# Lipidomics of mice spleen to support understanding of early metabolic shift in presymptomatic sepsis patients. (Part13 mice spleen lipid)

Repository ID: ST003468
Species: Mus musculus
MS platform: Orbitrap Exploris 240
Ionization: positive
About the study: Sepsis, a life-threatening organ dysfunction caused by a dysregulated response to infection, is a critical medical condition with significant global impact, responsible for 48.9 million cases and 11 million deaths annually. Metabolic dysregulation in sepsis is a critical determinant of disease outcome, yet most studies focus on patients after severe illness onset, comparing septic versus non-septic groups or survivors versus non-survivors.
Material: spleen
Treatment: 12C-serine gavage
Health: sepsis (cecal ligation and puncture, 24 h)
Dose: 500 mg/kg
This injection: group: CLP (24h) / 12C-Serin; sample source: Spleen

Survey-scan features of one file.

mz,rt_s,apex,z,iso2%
513.349,242,1.7e6,1,6
822.147,242,1.4e6,1,63
593.158,242,6.0e5,1,-
371.240,242,4.3e5,1,-
586.438,242,2.3e6,1,9
669.155,242,2.1e6,1,51
760.254,242,1.7e6,1,53
706.192,242,1.4e6,1,18
746.238,242,8.9e5,1,50
558.406,242,3.9e5,1,-
300.145,242,3.7e5,-,-
499.334,242,2.9e5,1,-
732.222,243,1.8e6,1,55
709.147,243,9.1e5,1,46
837.547,243,8.9e5,-,-
572.421,243,4.8e5,1,17
725.121,243,4.1e5,1,48
841.499,243,2.4e5,-,-
819.516,244,3.1e5,-,-
429.089,244,3.0e5,1,19
538.181,244,1.5e6,1,31
515.478,244,5.7e5,1,-
598.148,244,5.1e5,-,-
529.494,244,5.0e5,1,-
543.510,245,2.7e6,1,8
852.230,245,9.2e5,1,75
508.376,245,5.8e5,1,-
398.399,245,5.5e5,1,-
460.363,245,3.7e5,1,-
492.402,246,2.9e6,1,6
270.243,246,5.5e5,1,-
489.055,246,4.8e5,1,34
595.137,247,2.8e6,1,39
730.245,247,1.7e6,1,55
505.086,247,1.1e6,1,32
675.677,247,7.6e5,1,-
723.143,247,6.9e5,1,54
577.127,247,6.5e5,1,31
685.185,247,6.2e5,1,55
312.326,247,5.7e5,-,-
708.169,247,4.9e5,-,-
297.279,247,2.6e5,-,-
706.211,248,1.1e6,1,-
707.169,248,6.2e5,-,-
746.259,248,3.4e5,-,-
612.164,248,3.0e5,-,-
836.544,248,1.7e6,-,-
371.101,249,1.8e6,1,25
503.107,249,1.3e6,1,29
601.179,249,3.1e5,1,-
281.053,249,2.6e5,-,-
482.405,249,2.4e5,-,-
202.078,250,2.9e6,1,-
638.271,250,1.5e6,1,40
299.062,250,1.1e6,1,20
203.086,250,5.6e5,-,-
617.153,250,5.5e5,1,40
355.070,250,4.6e5,1,-
600.147,250,4.1e5,-,-
209.102,250,3.7e5,-,-
763.180,250,3.2e5,-,-
610.239,250,3.2e5,-,-
628.248,250,2.9e5,-,-
623.235,250,2.6e5,-,-
579.197,250,2.5e5,-,-
633.151,250,2.4e5,-,-
1006.767,250,1.0e6,1,-
593.158,250,5.8e5,1,-
336.260,250,4.5e5,3,-
536.165,250,2.8e5,-,-
657.228,250,2.7e5,-,-
822.147,251,1.2e6,1,64
934.639,251,4.7e5,-,-
955.570,251,2.8e5,-,-
656.226,252,3.5e5,-,-
642.211,252,1.9e6,-,-
643.211,252,1.3e6,1,23
586.438,253,3.1e5,1,-
431.309,253,2.6e5,1,-
862.559,254,2.9e5,1,-
852.230,255,5.3e5,1,73
758.276,256,5.0e5,1,55
685.186,256,4.3e5,-,-
686.187,256,3.2e5,-,-
723.143,256,2.5e5,1,-
687.185,256,2.4e5,1,-
812.544,257,2.1e6,1,14
795.517,257,5.2e5,1,15
817.499,257,2.9e5,1,15
538.181,258,1.1e6,1,31
598.149,259,3.6e5,1,37
856.512,260,2.9e5,1,-
488.395,261,3.3e5,1,-
670.468,262,2.6e6,1,11
822.147,262,1.6e6,1,66
698.499,262,9.0e5,1,9
712.516,262,5.4e5,1,16
838.559,262,4.5e5,1,23
819.243,262,4.1e5,-,-
653.441,262,4.0e5,1,-
714.250,262,5.3e5,-,-
715.251,262,4.0e5,1,31
574.439,262,3.7e5,1,-
429.089,262,3.6e5,1,-
850.179,262,3.5e5,1,81
852.230,264,5.2e5,1,66
820.241,264,3.9e5,1,62
783.110,264,1.7e6,1,55
804.227,264,1.3e6,1,60
503.887,264,1.1e6,2,-
727.143,264,9.1e5,1,54
818.242,264,5.9e5,-,-
808.224,264,4.5e5,1,36
767.135,264,3.6e5,1,43
667.177,265,1.1e6,1,44
1006.769,265,3.7e5,1,27
745.154,265,3.4e5,1,52
337.274,265,3.2e5,1,-
788.544,266,2.0e6,1,15
780.191,266,9.0e5,1,51
771.517,266,6.1e5,1,12
836.254,266,4.3e5,1,70
758.276,266,4.2e5,1,44
793.499,266,3.1e5,1,-
707.169,266,2.4e5,-,-
496.473,266,4.3e5,1,-
445.120,267,2.6e6,1,22
580.228,267,1.3e6,1,32
355.070,267,7.2e5,1,22
239.095,267,5.0e5,1,-
535.170,267,4.1e5,-,-
221.084,267,4.1e5,-,-
536.169,267,2.4e5,-,-
972.164,268,7.2e5,1,74
573.126,268,2.9e5,1,47
1028.227,268,2.6e5,-,-
711.345,268,2.4e5,-,-
422.399,269,2.1e6,1,4
806.507,270,2.5e5,1,-
843.603,271,1.1e6,1,17
857.615,271,8.1e5,1,24
842.578,271,3.4e5,-,-
828.565,271,2.4e5,-,-
829.584,271,2.7e6,1,19
714.249,272,3.5e5,1,40
376.313,273,3.1e6,2,-
823.604,273,1.0e6,1,14
501.390,273,3.3e5,-,-
640.195,273,2.4e6,1,40
202.078,273,1.3e6,1,-
297.082,273,6.4e5,1,17
412.306,273,4.6e5,2,-
654.210,273,4.5e5,1,42
203.086,273,2.4e5,-,-
299.062,274,7.4e5,-,-
633.092,274,2.7e5,1,54
862.560,274,2.6e5,1,-
736.543,275,3.8e5,1,-
658.439,276,9.5e5,1,15
585.349,276,4.6e5,1,-
832.511,277,2.5e5,1,24
806.243,277,3.4e5,1,59
743.174,277,3.3e5,-,-
490.233,278,3.2e5,1,-
744.175,278,2.7e5,1,33
888.575,280,4.0e5,1,-
784.226,284,1.8e6,-,-
809.262,285,3.0e6,-,-
790.248,285,2.5e6,-,-
268.978,285,2.2e6,-,-
225.043,285,2.0e6,-,-
827.243,285,1.3e6,-,-
429.089,285,3.0e6,-,-
817.259,285,2.7e6,-,-
389.112,285,2.5e6,-,-
223.063,285,2.4e6,-,-
503.108,285,2.2e6,-,-
519.139,285,2.1e6,-,-
792.246,285,2.0e6,-,-
285.009,285,1.7e6,-,-
227.450,285,1.6e6,-,-
297.082,285,1.3e6,-,-
504.108,285,1.2e6,-,-
430.089,286,1.6e6,-,-
791.248,287,2.4e6,-,-
653.441,289,2.2e6,1,-
712.515,289,2.0e6,-,-
667.176,290,2.8e5,-,-
838.560,291,1.3e6,1,-
703.214,291,1.2e6,1,-
828.553,291,6.3e5,1,-
913.198,291,4.4e5,-,-
573.126,291,3.6e5,-,-
751.619,292,2.3e6,1,12
376.313,292,1.3e6,2,-
912.197,292,4.5e5,-,-
588.454,293,4.2e5,1,-
515.365,293,2.5e5,-,-
818.240,295,3.9e5,-,-
819.242,295,3.5e5,-,-
783.110,295,1.5e6,1,61
804.226,295,6.0e5,-,-
805.227,295,5.2e5,1,42
614.469,295,3.3e5,1,-
745.154,296,2.2e6,1,59
864.574,296,6.9e5,1,21
820.239,296,2.4e5,-,-
730.245,297,2.9e5,1,44
724.514,297,2.6e5,1,-
836.199,298,2.6e6,1,64
752.546,298,1.2e6,1,39
645.476,298,1.1e6,2,-
696.483,298,9.0e5,1,-
430.653,298,4.3e5,3,-
519.139,300,1.7e6,1,31
503.108,300,8.3e5,1,38
624.255,300,3.0e5,1,36
878.570,302,7.0e5,1,17
818.238,303,3.6e5,-,-
804.554,304,1.5e6,1,16
912.197,304,3.1e5,1,68
864.232,306,3.4e5,1,61
675.544,306,2.8e5,1,-
469.365,306,2.4e5,-,-
429.373,306,7.0e5,1,10
566.213,306,5.8e5,1,29
972.164,306,4.8e5,1,82
822.146,306,3.9e5,1,66
840.575,308,7.5e5,1,17
595.137,308,3.7e5,1,34
797.533,308,2.8e5,1,-
814.559,309,1.0e6,1,15
684.455,309,3.4e5,1,15
366.373,309,2.5e5,1,-
535.170,310,7.9e5,1,37
599.365,310,2.7e5,1,-
778.538,310,5.9e5,1,-
552.197,310,4.8e5,1,29
900.560,310,2.4e5,1,29
926.249,312,7.1e5,1,70
788.543,312,2.9e5,1,-
672.454,312,5.0e5,1,-
650.470,314,5.7e5,1,10
577.381,314,3.1e5,1,-
678.507,314,4.7e5,1,-
669.155,316,1.6e6,1,51
714.214,316,3.6e5,1,55
707.112,316,3.4e5,1,49
780.554,316,2.4e6,1,12
645.475,316,2.4e5,2,-
788.196,318,8.7e5,1,-
673.168,318,3.5e5,-,-
776.196,318,3.2e5,1,-
730.246,318,2.4e5,-,-
767.135,318,2.7e6,1,53
818.242,318,1.9e6,1,67
763.544,318,1.1e6,1,22
745.154,318,6.2e5,-,-
746.154,318,4.8e5,-,-
747.153,318,4.1e5,1,30
674.166,318,2.8e5,1,-
701.559,319,1.9e6,1,10
445.120,319,1.1e6,1,25
462.147,319,1.6e6,1,28
790.559,319,1.6e6,1,16
795.515,319,2.7e5,1,-
612.200,320,1.9e6,1,41
773.533,320,5.9e5,1,12
808.512,322,2.3e6,1,17
804.553,322,2.3e6,1,15
426.431,323,5.5e5,1,-
553.895,323,3.3e5,-,-
926.250,324,5.8e5,1,65
752.537,324,3.1e5,1,-
704.523,325,2.0e6,1,11
671.182,325,8.2e5,1,-
299.062,325,4.8e5,-,-
711.268,325,4.4e5,-,-
955.243,325,4.0e5,1,44
373.099,325,2.3e5,-,-
355.070,325,1.4e6,1,16
712.292,325,1.2e6,1,52
691.172,325,8.6e5,1,49
968.260,325,7.2e5,1,84
577.126,325,5.1e5,1,31
203.086,325,4.8e5,-,-
372.102,325,4.3e5,-,-
954.243,325,3.4e5,-,-
671.146,325,3.3e5,-,-
202.078,326,2.8e6,1,-
684.454,326,1.7e6,1,18
611.364,326,6.4e5,1,-
675.199,326,3.2e5,-,-
933.126,326,2.9e5,1,-
765.634,326,2.6e5,1,-
940.229,327,1.5e6,1,65
726.304,327,8.0e5,1,45
697.254,327,5.8e5,-,-
804.265,327,4.7e5,-,-
805.266,327,4.2e5,1,-
684.257,327,3.8e5,1,46
656.423,327,3.4e5,-,-
716.229,327,1.7e6,1,51
728.523,327,4.5e5,1,-
350.892,327,3.0e5,-,-
554.176,327,2.7e5,1,-
880.584,329,4.8e5,1,-
744.261,329,3.4e5,-,-
419.314,329,3.1e5,2,-
834.528,330,6.8e5,1,-
837.621,330,5.7e5,1,27
224.128,331,8.2e5,-,-
876.560,331,2.8e6,1,14
859.533,331,6.7e5,1,15
599.504,331,4.4e5,1,-
972.164,331,2.9e5,-,-
897.481,331,2.8e5,1,-
881.515,332,4.4e5,1,16
973.164,332,2.9e5,1,53
754.538,333,2.5e6,1,13
804.226,333,1.6e6,1,62
818.242,333,1.5e6,1,58
767.136,333,1.1e6,1,52
783.110,333,1.0e6,1,73
745.154,333,6.5e5,1,61
517.903,334,1.7e6,2,-
1034.798,334,4.4e5,1,24
345.604,334,2.5e5,3,-
788.269,338,6.1e5,1,52
650.470,338,4.0e5,1,-
926.253,338,2.8e5,-,-
640.232,339,2.6e5,-,-
954.243,340,7.0e5,1,75
933.126,340,4.7e5,1,76
516.426,340,3.8e5,1,-
877.160,340,3.1e5,1,75
917.144,340,3.0e5,1,90
612.200,340,2.3e6,1,38
968.260,340,1.8e6,1,76
625.519,340,3.6e5,-,-
940.228,341,2.2e6,1,76
902.575,342,3.0e6,1,18
726.531,342,1.1e6,1,14
885.549,342,5.8e5,1,17
907.531,342,4.6e5,1,-
923.497,342,3.0e5,1,-
754.563,342,2.7e6,1,17
698.499,342,2.0e6,1,12
681.470,342,2.5e5,1,-
852.555,343,5.2e5,-,-
740.546,343,5.1e5,1,-
531.408,343,2.4e5,1,-
762.507,344,6.9e5,1,27
806.497,344,2.9e5,1,-
784.513,344,2.9e6,1,14
714.214,344,1.1e6,-,-
812.523,344,9.9e5,1,15
715.215,344,8.5e5,1,30
790.211,344,3.6e5,-,-
728.231,344,2.9e5,1,25
805.265,344,2.5e5,-,-
802.536,345,3.6e5,1,-
878.250,345,3.3e5,-,-
822.147,345,2.6e5,1,50
853.560,345,2.5e5,-,-
864.231,346,1.1e6,1,62
801.161,346,5.3e5,1,54
857.129,346,3.1e5,1,67
879.251,346,3.0e5,1,49
300.145,346,3.9e5,-,-
669.156,348,2.6e5,-,-
917.149,349,3.5e5,-,-
954.244,350,1.1e6,1,78
918.147,350,4.0e5,-,-
940.228,350,3.1e6,1,76
933.127,350,6.9e5,1,81
919.150,350,4.3e5,1,28
878.161,350,2.6e5,1,50
877.160,350,2.6e5,-,-
810.528,351,1.3e6,-,-
689.559,351,1.2e6,1,11
788.269,351,4.1e5,1,50
858.482,351,3.5e5,1,24
654.247,352,2.5e6,1,38
914.545,352,4.3e5,1,40
790.575,352,3.1e5,1,-
355.070,352,4.3e5,1,28
371.101,353,2.6e6,1,17
445.120,353,8.9e5,1,23
647.144,353,4.5e5,-,-
668.263,353,4.2e5,-,-
669.263,353,3.4e5,-,-
787.065,353,2.4e5,2,-
856.585,354,1.2e6,1,19
878.575,354,8.5e5,1,14
811.531,354,5.7e5,-,-
648.146,354,3.0e5,-,-
417.330,354,3.0e5,1,-
525.046,354,2.7e5,3,-
832.294,354,2.4e5,1,56
